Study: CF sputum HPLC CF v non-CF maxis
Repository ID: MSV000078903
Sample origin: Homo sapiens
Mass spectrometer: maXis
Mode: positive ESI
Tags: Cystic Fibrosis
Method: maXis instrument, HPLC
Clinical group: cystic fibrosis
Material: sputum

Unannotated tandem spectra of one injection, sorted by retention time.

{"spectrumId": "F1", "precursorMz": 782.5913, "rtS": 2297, "peak_list": [[146.984, 222], [184.073, 999], [185.076, 71], [420.312, 53], [510.296, 166], [511.294, 54], [580.282, 53], [599.500, 151], [600.499, 78], [723.500, 144]]}

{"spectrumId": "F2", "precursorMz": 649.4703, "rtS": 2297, "peak_list": [[167.978, 412], [184.070, 999], [225.187, 257], [449.237, 816], [450.237, 440], [451.259, 229], [490.324, 229], [510.300, 577], [511.301, 467], [512.303, 586]]}

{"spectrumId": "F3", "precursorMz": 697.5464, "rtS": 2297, "peak_list": [[146.981, 496], [184.073, 349], [337.273, 615], [338.278, 178], [364.263, 196], [514.457, 999], [515.465, 259], [638.450, 947], [639.454, 381], [640.458, 108]]}

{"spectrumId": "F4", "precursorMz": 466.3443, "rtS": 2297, "peak_list": [[155.010, 101], [294.316, 999], [295.318, 186], [296.323, 50], [312.326, 268], [313.327, 49], [392.293, 70], [448.318, 35], [463.302, 31], [464.305, 37]]}

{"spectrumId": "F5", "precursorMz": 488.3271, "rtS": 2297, "peak_list": [[120.967, 111], [145.998, 148], [176.992, 926], [195.003, 155], [365.302, 135], [367.312, 86], [427.259, 148], [445.270, 999], [446.273, 265], [447.285, 290]]}

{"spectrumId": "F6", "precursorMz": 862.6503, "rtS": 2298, "peak_list": [[264.268, 475], [265.270, 96], [282.279, 62], [502.499, 218], [503.505, 101], [520.508, 999], [521.512, 407], [522.517, 78], [844.613, 56], [845.618, 50]]}

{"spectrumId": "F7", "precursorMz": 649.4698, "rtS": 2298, "peak_list": [[117.091, 291], [167.978, 309], [184.073, 609], [226.951, 227], [449.234, 282], [450.236, 272], [473.302, 236], [510.292, 999], [511.294, 327], [512.306, 381]]}

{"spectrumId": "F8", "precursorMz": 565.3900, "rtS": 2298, "peak_list": [[158.965, 434], [173.017, 163], [216.928, 186], [226.247, 217], [226.951, 999], [267.147, 201], [267.265, 248], [268.279, 186], [269.130, 170], [512.326, 178]]}

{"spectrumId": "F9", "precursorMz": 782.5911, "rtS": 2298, "peak_list": [[146.982, 262], [184.073, 999], [361.281, 62], [387.296, 51], [389.297, 53], [510.294, 136], [511.299, 57], [597.504, 74], [599.505, 86], [723.499, 118]]}

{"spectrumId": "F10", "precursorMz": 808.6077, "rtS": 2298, "peak_list": [[146.983, 585], [164.988, 112], [184.072, 999], [264.269, 191], [361.275, 188], [362.271, 135], [625.513, 159], [742.534, 123], [749.512, 261], [750.505, 165]]}

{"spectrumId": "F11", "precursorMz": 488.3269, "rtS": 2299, "peak_list": [[120.967, 91], [145.997, 110], [176.992, 755], [195.003, 109], [365.303, 91], [427.256, 110], [445.268, 999], [446.271, 236], [447.282, 280], [448.289, 70]]}

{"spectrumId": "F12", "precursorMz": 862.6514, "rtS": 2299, "peak_list": [[247.248, 37], [264.268, 611], [265.268, 109], [282.279, 75], [502.497, 185], [503.505, 86], [520.508, 999], [521.512, 403], [522.508, 75], [844.617, 50]]}

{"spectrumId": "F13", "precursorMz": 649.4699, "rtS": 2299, "peak_list": [[133.083, 452], [167.985, 263], [175.139, 252], [184.073, 641], [295.259, 431], [297.302, 305], [449.239, 452], [510.291, 999], [511.298, 631], [625.526, 294]]}

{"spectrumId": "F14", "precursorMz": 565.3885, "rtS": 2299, "peak_list": [[104.106, 194], [158.965, 645], [166.095, 194], [226.952, 999], [267.276, 236], [297.172, 187], [333.285, 173], [510.289, 222], [562.401, 243], [563.396, 201]]}

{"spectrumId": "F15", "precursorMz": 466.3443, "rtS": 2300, "peak_list": [[98.983, 36], [155.009, 99], [294.315, 999], [295.319, 230], [312.325, 279], [313.327, 52], [392.291, 51], [463.301, 72], [464.309, 41]]}

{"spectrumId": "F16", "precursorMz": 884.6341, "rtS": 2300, "peak_list": [[195.920, 677], [226.959, 806], [399.208, 644], [453.029, 741], [464.171, 644], [474.959, 999], [511.307, 644], [532.375, 644], [557.537, 967], [612.846, 644]]}

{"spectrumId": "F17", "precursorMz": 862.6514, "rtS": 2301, "peak_list": [[264.268, 415], [265.270, 121], [282.281, 56], [490.498, 45], [502.498, 157], [503.499, 71], [520.509, 999], [521.513, 376], [522.515, 82], [844.612, 50]]}

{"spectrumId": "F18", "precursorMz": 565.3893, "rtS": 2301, "peak_list": [[158.963, 257], [197.077, 80], [226.951, 999], [227.958, 105], [228.965, 90], [267.267, 123], [336.151, 80], [427.243, 83], [562.399, 369], [563.340, 109]]}

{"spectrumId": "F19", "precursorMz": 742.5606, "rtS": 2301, "peak_list": [[146.982, 453], [184.073, 999], [185.080, 86], [226.951, 102], [361.281, 77], [559.465, 122], [560.474, 116], [605.541, 67], [683.469, 148], [684.503, 74]]}

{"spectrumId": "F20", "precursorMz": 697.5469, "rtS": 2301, "peak_list": [[146.981, 274], [184.073, 927], [226.950, 106], [337.273, 684], [362.928, 110], [514.460, 999], [515.467, 253], [516.460, 133], [638.451, 862], [639.454, 537]]}

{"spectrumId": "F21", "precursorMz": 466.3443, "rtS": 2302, "peak_list": [[125.000, 30], [155.010, 85], [294.316, 999], [295.319, 249], [312.326, 346], [313.331, 42], [392.290, 87], [463.305, 61], [464.302, 62]]}

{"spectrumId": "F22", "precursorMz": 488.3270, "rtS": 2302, "peak_list": [[120.965, 106], [145.998, 182], [176.993, 488], [195.002, 121], [365.302, 78], [367.325, 48], [427.259, 85], [445.269, 999], [446.272, 207], [447.284, 190]]}

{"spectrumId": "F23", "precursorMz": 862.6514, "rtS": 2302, "peak_list": [[264.268, 384], [265.273, 133], [282.279, 75], [502.499, 173], [503.506, 57], [520.509, 999], [521.512, 361], [522.510, 57], [682.555, 31], [844.615, 41]]}

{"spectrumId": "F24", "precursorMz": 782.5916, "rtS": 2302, "peak_list": [[146.982, 264], [184.073, 999], [361.272, 86], [387.292, 69], [390.301, 58], [510.290, 94], [599.504, 171], [600.505, 61], [721.491, 66], [723.500, 179]]}

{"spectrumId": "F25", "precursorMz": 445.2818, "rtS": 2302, "peak_list": [[140.116, 72], [149.139, 72], [289.152, 182], [315.128, 78], [333.142, 999], [334.147, 235], [335.140, 87], [345.172, 81], [443.335, 773], [443.399, 72]]}

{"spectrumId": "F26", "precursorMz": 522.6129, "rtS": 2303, "peak_list": [[120.967, 605], [149.046, 631], [161.134, 631], [164.008, 605], [177.092, 999], [264.264, 973], [270.327, 920], [339.286, 605], [479.209, 710], [512.047, 736]]}

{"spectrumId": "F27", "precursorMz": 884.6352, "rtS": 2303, "peak_list": [[104.106, 600], [225.136, 525], [500.898, 549], [530.342, 999], [532.370, 675], [588.326, 549], [683.147, 600], [697.531, 649], [725.538, 649], [816.591, 574]]}

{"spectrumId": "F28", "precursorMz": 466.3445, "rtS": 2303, "peak_list": [[155.008, 42], [294.315, 999], [295.317, 151], [296.319, 35], [312.328, 125], [313.329, 63], [392.291, 79], [448.321, 42], [463.309, 88], [464.303, 44]]}

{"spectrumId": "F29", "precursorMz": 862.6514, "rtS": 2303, "peak_list": [[264.268, 468], [265.272, 106], [282.278, 54], [490.501, 60], [502.500, 168], [503.505, 57], [520.508, 999], [521.511, 436], [522.515, 90], [844.616, 58]]}

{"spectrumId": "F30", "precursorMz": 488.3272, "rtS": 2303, "peak_list": [[120.966, 250], [145.999, 150], [176.992, 999], [177.995, 72], [195.002, 275], [365.307, 139], [427.256, 104], [445.269, 737], [446.273, 109], [447.282, 250]]}

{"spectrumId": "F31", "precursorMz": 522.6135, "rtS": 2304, "peak_list": [[133.099, 264], [162.943, 275], [177.090, 999], [178.092, 310], [203.126, 275], [226.954, 275], [264.266, 574], [299.346, 356], [383.240, 299], [416.342, 264]]}

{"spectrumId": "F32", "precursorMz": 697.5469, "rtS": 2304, "peak_list": [[146.980, 199], [184.072, 755], [279.268, 203], [337.274, 999], [364.261, 171], [514.459, 859], [515.461, 409], [516.470, 126], [638.457, 716], [639.453, 426]]}

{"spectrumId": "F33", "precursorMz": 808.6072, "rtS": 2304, "peak_list": [[146.981, 681], [184.073, 999], [264.266, 273], [361.270, 273], [387.293, 236], [446.338, 347], [625.522, 444], [742.543, 147], [749.505, 298], [750.518, 196]]}

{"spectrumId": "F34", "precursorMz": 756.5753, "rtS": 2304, "peak_list": [[146.981, 305], [172.122, 50], [184.073, 999], [185.077, 68], [362.271, 62], [551.499, 52], [573.484, 128], [574.490, 48], [697.476, 106], [698.489, 63]]}

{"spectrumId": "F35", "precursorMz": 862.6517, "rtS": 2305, "peak_list": [[264.268, 593], [265.272, 83], [282.277, 56], [490.492, 53], [502.496, 199], [503.504, 58], [520.509, 999], [521.513, 388], [522.514, 73], [844.615, 58]]}

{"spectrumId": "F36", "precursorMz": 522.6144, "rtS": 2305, "peak_list": [[124.950, 659], [155.071, 871], [177.089, 935], [184.077, 765], [230.120, 510], [259.117, 999], [298.344, 701], [308.192, 595], [421.212, 595], [520.584, 552]]}

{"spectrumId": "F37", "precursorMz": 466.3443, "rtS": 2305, "peak_list": [[129.989, 37], [155.010, 71], [294.315, 999], [295.319, 166], [312.329, 175], [392.292, 85], [393.305, 41], [448.318, 37], [463.303, 56], [464.309, 45]]}

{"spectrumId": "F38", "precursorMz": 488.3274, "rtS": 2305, "peak_list": [[120.968, 189], [146.000, 262], [176.993, 999], [195.003, 229], [365.302, 168], [427.252, 126], [429.274, 102], [445.268, 773], [446.275, 262], [447.284, 451]]}

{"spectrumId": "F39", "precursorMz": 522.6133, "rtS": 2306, "peak_list": [[177.092, 999], [186.078, 338], [264.272, 500], [270.311, 284], [271.316, 432], [282.270, 284], [382.189, 446], [420.482, 324], [456.031, 297], [474.971, 297]]}

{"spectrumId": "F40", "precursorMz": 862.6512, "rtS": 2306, "peak_list": [[264.268, 454], [265.272, 92], [282.282, 78], [502.498, 147], [504.505, 49], [520.508, 999], [521.511, 421], [522.517, 108], [538.515, 56], [844.626, 44]]}

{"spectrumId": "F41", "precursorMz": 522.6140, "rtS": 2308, "peak_list": [[123.117, 768], [125.001, 480], [177.095, 999], [184.070, 826], [264.266, 557], [270.315, 672], [298.344, 519], [442.889, 576], [482.026, 519], [516.899, 557]]}

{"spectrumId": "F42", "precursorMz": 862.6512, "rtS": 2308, "peak_list": [[264.269, 478], [265.272, 135], [282.277, 79], [502.498, 247], [503.498, 128], [520.509, 999], [521.512, 288], [522.513, 132], [844.622, 96], [845.613, 35]]}

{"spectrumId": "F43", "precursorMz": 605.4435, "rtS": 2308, "peak_list": [[107.083, 458], [200.958, 416], [214.007, 416], [226.949, 999], [264.259, 416], [265.039, 437], [265.958, 541], [284.174, 541], [303.231, 416], [467.381, 416]]}

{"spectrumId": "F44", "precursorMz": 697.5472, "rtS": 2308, "peak_list": [[146.982, 150], [184.073, 504], [226.951, 141], [337.273, 999], [338.276, 232], [514.457, 651], [515.459, 175], [638.449, 808], [639.451, 310], [640.469, 119]]}

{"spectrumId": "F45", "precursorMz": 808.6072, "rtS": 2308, "peak_list": [[146.983, 453], [184.073, 999], [185.078, 119], [361.269, 119], [362.278, 195], [626.519, 177], [742.536, 142], [749.497, 183], [750.509, 125], [782.556, 131]]}

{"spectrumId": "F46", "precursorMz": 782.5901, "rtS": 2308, "peak_list": [[146.983, 190], [184.074, 999], [203.183, 46], [361.279, 85], [577.514, 68], [579.506, 45], [599.510, 48], [601.506, 48], [723.496, 91], [724.492, 75]]}

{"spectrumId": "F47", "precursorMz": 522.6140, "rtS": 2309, "peak_list": [[120.967, 567], [177.087, 862], [179.109, 522], [264.266, 794], [271.237, 636], [298.350, 726], [399.168, 749], [465.320, 590], [519.327, 567], [521.102, 999]]}

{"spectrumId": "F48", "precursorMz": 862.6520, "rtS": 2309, "peak_list": [[264.268, 500], [265.271, 89], [282.279, 68], [502.496, 182], [503.502, 39], [520.507, 999], [521.512, 347], [522.516, 77], [683.566, 41], [844.629, 59]]}

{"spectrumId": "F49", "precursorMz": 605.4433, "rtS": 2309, "peak_list": [[133.090, 689], [149.044, 723], [158.963, 792], [174.939, 827], [226.952, 689], [251.244, 723], [263.233, 758], [327.287, 723], [473.301, 827], [603.403, 999]]}

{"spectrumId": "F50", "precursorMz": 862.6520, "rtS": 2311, "peak_list": [[264.268, 479], [265.270, 133], [490.501, 51], [502.497, 223], [503.501, 160], [520.509, 999], [521.512, 282], [522.515, 100], [538.517, 56], [844.608, 90]]}

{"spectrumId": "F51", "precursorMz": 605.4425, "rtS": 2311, "peak_list": [[115.092, 563], [158.963, 640], [171.106, 563], [177.113, 487], [184.072, 999], [194.995, 487], [214.988, 487], [425.335, 615], [493.295, 563], [596.805, 640]]}

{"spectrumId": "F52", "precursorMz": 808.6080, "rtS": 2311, "peak_list": [[104.108, 145], [146.982, 266], [184.073, 999], [226.951, 174], [362.279, 118], [625.517, 240], [626.514, 204], [743.529, 122], [749.508, 384], [750.518, 191]]}

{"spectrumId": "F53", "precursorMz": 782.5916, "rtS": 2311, "peak_list": [[124.995, 52], [146.982, 208], [164.993, 41], [184.073, 999], [577.525, 53], [578.517, 42], [599.500, 80], [600.509, 53], [723.497, 129], [725.506, 50]]}

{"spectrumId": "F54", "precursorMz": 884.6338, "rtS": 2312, "peak_list": [[226.946, 833], [294.956, 999], [318.303, 916], [338.280, 833], [432.929, 957], [556.543, 874], [566.872, 916], [702.862, 874], [817.581, 916], [867.987, 957]]}

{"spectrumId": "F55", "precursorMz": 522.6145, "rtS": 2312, "peak_list": [[105.037, 480], [155.075, 839], [167.976, 699], [177.090, 639], [203.183, 500], [298.347, 699], [382.190, 999], [519.391, 619], [520.416, 500], [520.569, 639]]}

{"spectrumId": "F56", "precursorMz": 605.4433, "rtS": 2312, "peak_list": [[129.985, 781], [177.113, 687], [200.949, 999], [232.062, 718], [268.856, 781], [299.184, 749], [321.230, 905], [476.307, 718], [585.749, 781], [603.367, 843]]}

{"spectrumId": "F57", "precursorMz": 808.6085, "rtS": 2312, "peak_list": [[146.981, 304], [184.073, 999], [226.950, 102], [264.264, 125], [362.926, 112], [446.342, 127], [625.516, 135], [626.517, 122], [749.516, 167], [750.513, 219]]}

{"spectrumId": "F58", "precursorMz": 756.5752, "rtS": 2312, "peak_list": [[146.981, 241], [184.074, 999], [185.078, 67], [226.955, 43], [361.274, 49], [363.278, 41], [551.501, 64], [573.484, 123], [697.483, 81], [698.484, 40]]}

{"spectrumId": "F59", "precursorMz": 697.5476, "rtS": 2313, "peak_list": [[146.982, 141], [184.073, 591], [279.266, 137], [309.278, 116], [337.273, 661], [364.257, 274], [514.457, 711], [515.463, 274], [638.453, 999], [639.460, 394]]}

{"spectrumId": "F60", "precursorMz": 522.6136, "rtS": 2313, "peak_list": [[142.065, 320], [155.067, 282], [166.054, 282], [177.090, 999], [242.257, 320], [264.269, 371], [282.280, 307], [298.344, 615], [299.349, 333], [520.459, 397]]}
